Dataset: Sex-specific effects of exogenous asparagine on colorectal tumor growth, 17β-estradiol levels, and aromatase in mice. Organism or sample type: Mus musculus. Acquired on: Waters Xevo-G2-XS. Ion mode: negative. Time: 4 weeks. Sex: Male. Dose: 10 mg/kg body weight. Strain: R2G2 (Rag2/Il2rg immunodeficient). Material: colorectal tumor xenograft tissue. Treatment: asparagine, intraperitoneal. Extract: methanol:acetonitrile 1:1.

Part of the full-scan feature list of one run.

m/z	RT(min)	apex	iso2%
899.542	0.76	1.8e4	-
311.221	0.76	1.7e4	-
1185.789	0.76	1.6e4	-
267.195	0.76	1.3e4	-
901.551	0.76	1.2e4	-
129.053	0.77	5.0e4	-
239.164	0.77	4.1e4	-
285.096	0.77	2.1e4	-
215.163	0.77	3.7e4	-
854.669	0.77	2.5e4	-
808.663	0.77	2.3e4	-
725.491	0.77	2.0e4	-
856.682	0.77	1.6e4	24
724.484	0.77	1.4e4	-
241.071	0.77	1.3e4	-
810.677	0.77	1.2e4	-
868.685	0.77	1.1e4	-
744.559	0.78	8.2e4	-
698.557	0.78	6.8e4	-
209.154	0.78	3.6e4	-
758.575	0.78	2.8e4	-
742.540	0.78	1.5e4	-
307.262	0.78	1.2e4	-
696.540	0.78	1.0e4	-
277.217	0.78	3.5e4	-
279.403	0.78	2.2e4	-
281.419	0.78	2.1e4	-
277.180	0.86	5.0e4	-
119.975	0.88	2.6e4	-
290.169	0.99	1.8e4	-
194.011	1.04	5.1e4	-
201.111	1.04	1.4e4	-
627.497	1.09	1.1e4	-
290.166	1.12	2.4e4	-
736.517	1.13	1.4e4	-
290.169	1.15	2.8e4	-
255.229	1.19	1.8e4	-
289.166	1.22	2.8e5	2
255.232	1.22	1.8e4	-
333.255	1.30	1.4e4	-
111.019	1.35	2.8e4	-
255.229	1.36	1.4e4	-
175.070	1.37	2.2e4	-
775.547	1.39	3.5e4	-
745.499	1.39	2.0e4	-
463.281	1.40	4.7e4	-
747.517	1.40	1.8e5	-
248.971	1.45	1.0e4	-
461.265	1.46	3.6e4	-
255.232	1.46	1.3e4	-
437.266	1.47	2.6e4	-
213.076	1.48	2.5e4	-
435.249	1.48	1.7e4	-
122.974	1.53	3.3e4	-
287.087	1.58	1.0e4	-
245.103	1.60	3.1e4	-
377.134	1.60	1.8e4	-
241.081	1.61	1.1e5	-
134.046	1.61	5.5e4	-
296.081	1.62	3.6e4	-
242.083	1.64	9.9e3	-
342.086	1.65	2.7e4	-
187.132	1.66	1.8e4	-
283.263	1.66	1.4e4	-
135.043	1.67	8.9e4	-
255.232	1.67	3.3e4	-
432.133	1.67	1.2e4	-
196.010	1.68	1.1e4	-
211.095	1.69	1.5e4	-
772.528	1.72	6.6e4	-
283.263	1.72	1.2e4	-
746.511	1.80	1.7e5	-
810.562	1.81	1.5e4	-
242.175	1.83	5.1e4	2
227.067	1.83	1.1e4	-
852.575	1.85	2.9e4	-
850.559	1.85	2.3e4	-
864.574	1.86	1.1e4	-
854.590	1.88	3.5e4	-
853.577	1.88	1.3e4	-
868.601	1.89	1.7e4	-
866.587	1.89	1.4e4	-
788.522	1.89	1.3e4	-
255.232	1.91	1.8e4	-
173.117	1.91	1.4e4	-
826.559	1.92	7.2e4	-
855.592	1.92	1.5e4	-
764.522	1.94	1.4e4	-
762.507	1.94	1.1e4	-
847.587	1.97	1.0e4	-
840.576	1.98	3.3e4	-
938.611	2.02	1.6e4	-
157.050	2.04	2.9e4	-
936.595	2.04	1.3e4	-
179.034	2.05	6.8e4	1
804.731	2.06	1.2e4	-
872.600	2.06	1.1e4	-
847.591	2.07	1.6e4	-
821.571	2.07	1.4e4	-
846.598	2.08	3.8e4	-
788.541	2.13	1.3e4	-
212.074	2.20	2.5e5	-
772.529	2.26	1.5e5	-
774.543	2.27	1.3e5	-
836.581	2.27	1.4e4	-
838.593	2.27	1.3e4	-
810.563	2.28	2.4e4	-
746.512	2.28	4.4e5	-
824.577	2.28	1.1e4	-
748.526	2.29	3.6e5	-
878.591	2.29	1.2e4	-
750.543	2.29	3.2e5	16
780.577	2.29	1.2e4	-
854.591	2.30	6.3e4	-
852.576	2.30	4.2e4	-
722.514	2.30	5.4e5	24
868.605	2.30	2.2e4	-
794.564	2.30	1.9e4	-
866.590	2.30	1.6e4	-
864.576	2.30	1.2e4	-
722.787	2.30	1.1e4	-
850.563	2.31	3.3e4	-
812.578	2.31	1.2e4	-
814.587	2.31	1.0e4	-
826.561	2.32	1.1e5	-
788.531	2.32	2.4e4	-
754.571	2.32	1.9e4	-
856.605	2.32	2.7e4	-
858.619	2.32	1.8e4	-
840.577	2.33	4.8e4	-
764.527	2.33	4.0e4	-
844.605	2.33	1.6e5	-
726.544	2.33	1.4e5	-
766.539	2.33	1.3e5	-
842.590	2.33	9.7e4	-
728.556	2.33	4.7e4	-
762.510	2.33	2.2e4	-
870.616	2.33	1.3e4	-
300.039	2.33	1.1e4	-
872.631	2.33	1.0e4	38
768.551	2.34	5.4e4	-
830.592	2.34	4.1e5	25
828.576	2.34	2.5e5	-
770.569	2.35	5.0e4	26
698.514	2.35	1.3e5	-
846.614	2.35	4.8e4	12
700.529	2.36	2.3e5	-
804.576	2.37	1.0e6	8
802.562	2.37	5.8e5	-
800.544	2.37	2.5e4	-
804.864	2.37	2.0e4	-
802.846	2.37	1.1e4	-
818.588	2.38	4.6e5	10
816.574	2.38	2.9e5	-
814.558	2.38	1.2e4	-
740.522	2.38	1.7e5	-
672.494	2.38	5.7e4	-
738.506	2.38	1.9e4	-
742.538	2.39	5.4e5	-
702.537	2.39	2.6e4	-
762.557	2.39	1.3e4	-
744.554	2.40	2.2e5	7
790.559	2.40	2.0e5	-
792.572	2.40	1.1e5	-
788.544	2.40	1.8e4	-
776.546	2.40	3.6e5	-
775.531	2.40	1.2e4	-
712.487	2.41	1.3e4	-
716.524	2.41	2.5e5	17
714.509	2.41	1.8e5	-
746.559	2.41	1.5e4	-
674.508	2.41	1.2e4	-
778.560	2.42	2.4e5	8
762.535	2.43	1.4e4	-
690.506	2.43	2.4e4	-
764.544	2.44	7.3e4	-
688.491	2.44	4.1e4	-
821.573	2.45	1.0e4	-
723.501	2.46	1.4e4	-
555.272	2.46	2.6e4	-
531.272	2.48	1.0e4	-
511.302	2.50	3.7e4	5
117.055	2.50	1.7e4	-
124.990	2.50	2.4e4	-
509.287	2.51	1.6e5	-
960.594	2.51	3.8e4	17
1002.641	2.51	3.2e4	21
753.356	2.51	1.9e4	24
976.623	2.51	1.8e4	18
958.577	2.51	1.4e4	-
1000.629	2.51	1.3e4	-
974.614	2.51	1.3e4	-
986.609	2.51	5.2e4	-
361.124	2.51	3.5e4	-
988.622	2.51	3.3e4	15
944.597	2.51	2.9e4	-
414.061	2.51	2.8e4	12
405.114	2.51	2.5e4	4
306.055	2.51	2.1e4	-
331.077	2.51	1.3e4	-
